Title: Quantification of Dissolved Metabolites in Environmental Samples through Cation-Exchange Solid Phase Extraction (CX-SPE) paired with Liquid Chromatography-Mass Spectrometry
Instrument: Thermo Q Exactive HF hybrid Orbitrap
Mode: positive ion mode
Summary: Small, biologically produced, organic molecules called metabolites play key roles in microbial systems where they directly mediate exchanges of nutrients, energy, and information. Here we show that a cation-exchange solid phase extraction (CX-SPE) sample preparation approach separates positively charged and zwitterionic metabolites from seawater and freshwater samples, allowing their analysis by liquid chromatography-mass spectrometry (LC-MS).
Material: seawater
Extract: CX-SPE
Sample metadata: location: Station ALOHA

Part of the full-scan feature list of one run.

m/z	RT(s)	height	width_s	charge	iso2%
403.234	450	2.7e4	14	-	-
411.261	450	2.6e4	32	-	-
171.085	450	2.4e4	5	-	-
294.952	450	2.4e4	6	-	-
120.081	450	2.1e4	11	-	-
173.071	451	2.2e4	11	-	-
128.071	452	7.5e4	28	-	-
178.987	452	3.2e4	77	-	-
84.081	452	2.5e4	6	-	-
156.102	452	2.4e4	9	-	-
67.030	452	2.0e4	6	-	-
399.347	453	3.2e4	79	-	-
579.689	453	3.0e4	16	-	-
453.191	453	3.0e4	27	-	-
210.059	453	3.0e4	15	-	-
448.165	453	2.8e4	11	-	-
181.642	453	2.5e4	7	-	-
153.102	453	2.4e4	9	-	-
506.226	453	2.3e4	7	-	-
235.108	453	2.1e4	7	-	-
474.145	454	4.5e4	26	-	-
121.029	454	3.7e4	28	-	-
551.211	454	3.4e4	6	-	-
475.144	454	3.2e4	16	-	-
170.166	454	1.9e4	11	-	-
170.100	454	1.7e4	8	-	-
136.022	455	6.8e4	14	-	-
131.163	455	3.6e4	15	-	-
180.883	455	2.7e4	6	-	-
163.076	455	2.3e4	17	-	-
103.956	455	2.2e4	6	-	-
179.005	456	1.5e5	15	-	-
100.937	456	1.3e5	14	-	-
115.948	456	1.2e5	15	-	-
127.051	456	1.0e5	18	-	-
615.263	456	9.6e4	114	-	-
104.969	456	5.2e4	12	-	-
222.149	456	4.5e4	17	-	-
439.211	456	4.3e4	127	-	-
90.917	456	4.3e4	17	-	-
106.948	456	4.0e4	12	-	-
227.261	456	4.0e4	19	-	-
167.093	456	4.0e4	23	-	-
313.144	456	3.9e4	7	-	-
135.011	456	3.8e4	16	-	-
238.061	456	3.7e4	10	-	-
128.107	456	3.0e4	14	-	-
137.107	456	2.2e4	5	-	-
318.301	456	1.8e4	8	-	-
165.988	457	1.4e5	15	-	-
656.254	457	1.2e5	47	-	-
140.034	457	7.6e4	17	-	-
150.965	457	4.9e4	17	-	-
136.994	457	4.8e4	17	-	-
340.123	457	4.7e4	26	-	-
410.184	457	3.6e4	29	-	-
112.040	457	3.6e4	23	-	-
236.081	457	3.5e4	22	-	-
372.961	457	3.5e4	24	-	-
112.062	457	2.6e4	25	-	-
394.190	457	2.5e4	19	-	-
93.035	457	2.5e4	36	-	-
135.055	457	2.3e4	9	-	-
166.975	458	7.8e4	136	-	-
181.646	458	7.6e4	13	-	-
180.380	458	7.5e4	14	-	-
489.046	458	6.1e4	15	-	-
109.040	458	5.9e4	21	-	-
281.150	458	4.4e4	79	-	-
227.258	458	3.9e4	23	-	-
202.993	458	3.5e4	16	-	-
407.050	458	2.8e4	52	-	-
403.234	458	2.4e4	22	-	-
659.288	458	2.4e4	29	-	-
159.077	459	1.6e5	437	-	-
421.201	459	9.4e4	99	-	-
163.001	459	5.5e4	11	-	-
202.108	459	3.7e4	30	-	-
158.081	459	3.5e4	36	-	-
606.140	459	3.0e4	5	-	-
141.114	459	2.8e4	101	-	-
430.021	459	2.7e4	11	-	-
124.040	459	2.7e4	30	-	-
140.959	459	2.0e4	6	-	-
101.060	459	1.7e4	6	-	-
136.097	460	6.8e4	11	-	-
183.965	460	4.5e4	9	-	-
202.180	460	3.9e4	28	-	-
180.832	460	3.7e4	14	-	-
209.154	460	3.2e4	28	-	-
88.022	460	3.0e4	25	-	-
164.107	460	2.7e4	24	-	-
195.113	460	2.5e4	91	-	-
160.108	460	2.5e4	10	-	-
109.102	460	2.2e4	7	-	-
148.112	460	2.2e4	6	-	-
139.098	460	2.0e4	5	-	-
108.927	460	2.0e4	8	-	-
382.201	460	4.5e4	29	-	-
168.066	460	3.5e4	36	-	-
173.092	460	3.2e4	38	-	-
175.072	460	3.2e4	10	-	-
143.118	460	2.6e4	31	-	-
135.044	460	2.0e4	19	-	-
543.658	461	3.6e4	10	-	-
464.993	461	3.4e4	38	-	-
292.116	461	3.1e4	10	-	-
169.097	461	2.8e4	98	-	-
123.081	461	2.7e4	100	-	-
108.081	461	1.9e4	9	-	-
105.045	462	9.2e4	8	-	-
299.160	462	4.5e4	197	-	-
120.091	462	4.1e4	16	-	-
256.107	462	4.0e4	9	-	-
89.108	462	3.9e4	46	-	-
616.265	462	3.3e4	51	-	-
110.080	462	2.4e4	7	-	-
430.058	463	1.3e5	12	-	-
232.062	463	5.5e4	82	-	-
437.612	463	5.1e4	15	-	-
185.067	463	4.6e4	16	-	-
208.097	463	2.6e4	8	-	-
284.197	463	2.5e4	15	-	-
536.166	463	2.1e4	10	-	-
578.275	464	1.3e5	123	1	-
431.287	464	1.1e5	11	-	-
179.035	464	9.7e4	104	-	-
420.121	464	9.5e4	66	-	-
543.156	464	5.3e4	18	-	-
183.157	464	4.0e4	17	-	-
251.223	464	3.3e4	44	-	-
397.398	464	2.5e4	14	-	-
229.199	464	2.1e4	10	-	-
268.176	464	2.1e4	9	-	-
159.031	464	2.1e4	7	-	-
124.202	464	1.9e4	9	-	-
641.146	465	9.3e4	14	-	-
398.126	465	2.3e4	9	-	-
412.390	465	2.3e4	7	-	-
275.278	465	2.2e4	13	-	-
136.076	465	2.2e4	9	-	-
126.086	465	2.0e4	7	-	-
395.217	465	1.7e4	6	-	-
373.234	466	9.8e4	11	-	-
385.197	466	4.9e4	36	-	-
259.997	466	4.0e4	9	-	-
196.028	466	3.7e4	10	-	-
401.248	466	3.1e4	13	-	-
626.039	466	2.8e4	4	-	-
564.259	466	2.5e4	8	-	-
153.077	466	2.4e4	17	-	-
353.207	466	2.3e4	33	-	-
123.742	466	2.2e4	11	-	-
199.127	466	2.0e4	5	-	-
280.121	466	1.8e4	5	-	-
62.073	467	7.3e4	16	-	-
136.022	467	6.2e4	10	-	-
181.150	467	4.7e4	12	-	-
119.084	467	4.6e4	16	-	-
292.015	467	3.4e4	45	-	-
648.700	467	3.2e4	14	-	-
441.137	467	2.6e4	12	-	-
98.985	467	2.4e4	68	-	-
155.082	467	2.3e4	9	-	-
358.163	467	2.3e4	72	-	-
90.056	467	2.2e4	8	-	-
284.161	467	1.9e4	5	-	-
391.190	468	2.9e4	47	-	-
163.076	468	2.9e4	90	-	-
431.385	468	2.7e4	8	-	-
189.020	468	2.7e4	29	-	-
521.217	468	2.4e4	31	-	-
252.123	468	2.2e4	12	-	-
127.062	468	1.9e4	6	-	-
79.042	469	2.9e4	61	-	-
208.133	469	2.5e4	23	-	-
209.154	469	2.5e4	54	-	-
466.991	469	2.2e4	20	-	-
113.060	470	3.0e4	68	-	-
268.155	470	2.2e4	19	-	-
262.144	470	2.1e4	29	-	-
422.203	470	1.9e4	10	-	-
143.154	471	3.6e4	82	-	-
196.097	471	2.2e4	10	-	-
141.139	471	2.1e4	43	-	-
452.322	471	1.8e4	8	-	-
204.123	472	1.0e5	17	-	-
153.066	472	3.6e4	15	-	-
186.222	472	2.3e4	21	-	-
140.107	472	1.9e4	25	-	-
170.100	473	2.2e4	22	-	-
126.055	474	1.9e4	22	-	-
105.045	475	1.0e5	12	-	-
245.113	475	2.5e4	38	-	-
256.108	475	2.5e4	9	-	-
157.134	475	2.0e4	8	-	-
137.071	475	1.9e4	38	-	-
102.055	475	1.9e4	8	-	-
140.082	476	1.0e5	4	-	-
154.098	476	7.4e4	5	-	-
99.092	476	7.3e4	4	-	-
136.022	476	7.1e4	10	-	-
412.390	476	5.3e4	5	-	-
126.078	476	3.1e4	10	-	-
302.306	476	2.8e4	70	-	-
170.093	476	2.8e4	7	-	-
155.054	476	2.7e4	17	-	-
167.093	476	2.7e4	9	-	-
275.278	476	2.2e4	19	-	-
114.067	476	2.2e4	20	-	-
170.129	476	1.9e4	5	-	-
224.100	476	1.8e4	9	-	-
141.102	476	1.8e4	6	-	-
255.044	476	3.6e4	11	-	-
183.965	476	2.6e4	11	-	-
113.046	476	2.5e4	17	-	-
128.107	476	2.3e4	20	-	-
137.108	476	2.1e4	37	-	-
237.076	476	2.0e4	30	-	-
128.071	476	1.9e4	13	-	-
153.102	478	2.2e4	8	-	-
475.144	479	2.8e4	26	-	-
252.940	479	1.7e4	18	-	-
722.510	480	2.8e4	37	-	-
178.987	480	2.2e4	32	-	-
185.945	481	3.7e4	14	-	-
138.137	481	2.4e4	16	-	-
252.123	481	1.9e4	38	-	-
608.121	482	4.3e4	13	-	-
526.643	482	2.7e4	12	-	-
170.081	482	2.5e4	18	-	-
208.097	482	2.2e4	18	-	-
137.046	482	2.0e4	12	-	-
452.322	482	1.9e4	7	-	-
416.374	482	1.8e4	10	-	-
198.186	482	1.8e4	12	-	-
100.051	483	4.3e4	15	-	-
141.034	483	3.8e4	11	-	-
169.097	483	2.9e4	52	-	-
184.108	483	2.6e4	29	-	-
136.097	483	2.4e4	11	-	-
208.170	483	1.7e4	12	-	-
114.055	484	1.8e4	16	-	-
139.143	485	9.1e4	15	-	-
93.138	485	3.6e4	10	-	-
397.032	485	3.2e4	18	-	-
196.133	485	1.9e4	20	-	-
272.152	485	1.8e4	23	-	-
164.107	485	1.8e4	15	-	-
158.097	485	1.7e4	9	-	-
136.022	486	5.8e4	6	-	-
227.255	486	1.8e4	8	-	-
326.160	486	1.7e4	15	-	-
406.204	487	2.4e4	17	-	-
109.102	487	1.9e4	19	-	-
188.129	487	1.9e4	12	-	-
233.112	487	1.8e4	7	-	-
224.128	489	1.9e4	13	-	-
164.093	489	1.8e4	7	-	-
96.056	491	7.3e4	16	-	-
474.145	491	6.1e4	14	-	-
368.601	491	3.2e4	20	-	-
579.689	491	3.0e4	18	-	-
126.078	491	2.7e4	35	-	-
97.051	491	2.4e4	8	-	-
216.067	491	2.2e4	30	-	-
148.112	491	2.1e4	16	-	-
92.071	491	1.9e4	15	-	-
187.144	491	1.8e4	7	-	-
240.123	491	1.8e4	8	-	-
112.062	492	5.3e4	12	-	-
120.056	492	3.7e4	7	-	-
134.071	492	2.4e4	12	-	-
312.145	492	2.3e4	12	-	-
340.619	492	2.2e4	9	-	-
245.079	492	2.2e4	12	-	-
122.060	492	2.1e4	32	-	-
180.109	492	1.9e4	27	-	-
225.087	492	1.8e4	7	-	-
524.217	492	4.6e4	40	-	-
505.121	492	4.2e4	16	-	-
294.134	492	3.2e4	68	-	-
210.059	492	2.6e4	29	-	-
163.087	492	2.1e4	27	-	-
462.143	492	2.1e4	14	-	-
189.020	492	2.1e4	12	-	-
89.080	492	2.0e4	11	-	-
659.288	492	1.7e4	9	-	-
178.108	493	9.8e4	18	-	-
136.076	493	2.4e4	40	-	-
229.199	493	2.1e4	17	-	-
121.040	494	4.2e4	15	-	-
98.061	494	2.1e4	33	-	-
91.042	494	2.0e4	20	-	-
474.647	494	1.9e4	10	-	-
466.991	494	1.8e4	15	-	-
108.056	495	2.0e4	13	-	-
658.250	495	1.8e4	9	-	-
471.355	496	6.7e4	19	1	-
158.081	496	3.5e4	29	-	-
504.124	496	2.4e4	17	-	-
265.118	496	2.2e4	41	-	-
157.134	496	2.1e4	11	-	-
196.108	497	5.6e4	15	-	-
93.035	497	2.1e4	26	-	-
448.165	497	2.0e4	18	-	-
179.064	497	1.9e4	11	-	-
222.149	498	1.8e4	7	-	-
182.154	498	1.8e4	7	-	-
203.103	498	1.7e4	11	-	-
127.062	498	1.7e4	8	-	-
105.045	499	9.0e4	13	-	-
96.081	499	4.5e4	21	-	-
160.108	499	2.8e4	36	-	-
312.144	499	2.3e4	10	-	-
438.180	499	2.2e4	21	-	-
614.249	499	2.1e4	8	-	-
352.047	499	2.1e4	13	-	-
97.065	499	2.0e4	22	-	-
156.102	499	1.9e4	25	-	-
150.113	501	2.0e4	42	-	-
164.107	501	2.0e4	7	-	-
188.165	502	2.9e4	18	-	-
602.662	502	2.5e4	12	-	-
186.222	502	2.4e4	21	-	-
452.322	502	2.2e4	9	-	-
411.261	502	2.0e4	9	-	-
613.246	503	6.0e4	132	-	-
133.064	503	3.3e4	21	-	-
496.120	503	3.2e4	12	2	-
251.991	503	2.8e4	52	-	-
146.081	503	2.7e4	7	-	-
128.107	503	2.7e4	62	-	-
371.092	503	2.7e4	48	-	-
162.103	503	2.4e4	82	-	-
173.071	503	2.4e4	36	-	-
429.279	503	2.4e4	19	-	-
281.150	503	2.3e4	23	-	-
120.081	503	2.3e4	32	-	-
175.108	503	2.2e4	24	-	-
157.134	503	2.1e4	16	-	-
179.005	503	2.1e4	13	-	-
226.211	503	2.0e4	36	-	-
185.069	503	1.9e4	6	-	-
243.105	503	1.9e4	8	-	-
549.072	504	1.1e5	10	-	-
335.986	504	1.0e5	9	-	-
337.983	504	9.7e4	10	-	-
547.074	504	8.3e4	10	1	-
124.898	504	6.7e4	11	-	-
497.119	504	5.7e4	15	-	-
650.980	504	2.7e4	7	-	-
268.155	504	2.1e4	24	-	-
289.176	504	1.9e4	9	-	-
243.134	504	1.9e4	36	-	-
245.079	504	1.7e4	16	-	-
412.390	505	9.1e4	6	-	-
126.896	505	8.3e4	9	-	-
132.066	505	2.6e4	22	-	-
391.574	505	2.2e4	8	-	-
110.080	505	2.2e4	46	-	-
290.073	505	1.8e4	7	-	-
224.100	506	2.4e4	17	-	-
198.149	507	2.9e4	17	-	-
86.097	507	2.6e4	73	-	-
393.292	507	1.9e4	9	-	-
422.203	507	1.7e4	10	-	-
184.060	507	1.7e4	10	-	-
180.109	507	1.7e4	11	-	-
390.576	507	2.7e4	6	-	-
275.278	507	2.6e4	23	-	-
167.093	507	2.5e4	20	-	-
760.159	507	2.2e4	7	-	-
161.092	507	2.1e4	16	-	-
167.082	507	1.8e4	16	-	-
187.144	508	2.2e4	20	-	-
144.138	509	3.6e4	182	-	-
122.060	509	2.4e4	43	-	-
153.027	509	2.3e4	8	-	-
227.255	509	2.2e4	16	-	-
109.102	509	1.9e4	10	-	-
126.086	509	1.7e4	9	-	-
227.175	509	1.7e4	20	-	-
185.092	510	6.6e4	16	-	-
224.150	510	3.3e4	17	-	-
136.971	510	2.6e4	47	-	-
266.139	510	1.7e4	19	-	-
105.045	511	8.0e4	12	-	-
131.045	511	3.1e4	7	-	-
678.997	511	2.7e4	42	-	-
406.204	511	2.5e4	29	-	-
353.207	511	2.3e4	29	-	-
303.126	511	2.1e4	12	-	-
262.144	511	1.9e4	13	-	-
614.250	511	1.7e4	17	-	-
170.101	512	2.0e4	11	-	-
172.097	512	1.8e4	8	-	-
117.066	513	1.1e5	14	-	-
136.022	513	6.8e4	52	-	-
170.118	513	4.3e4	17	-	-
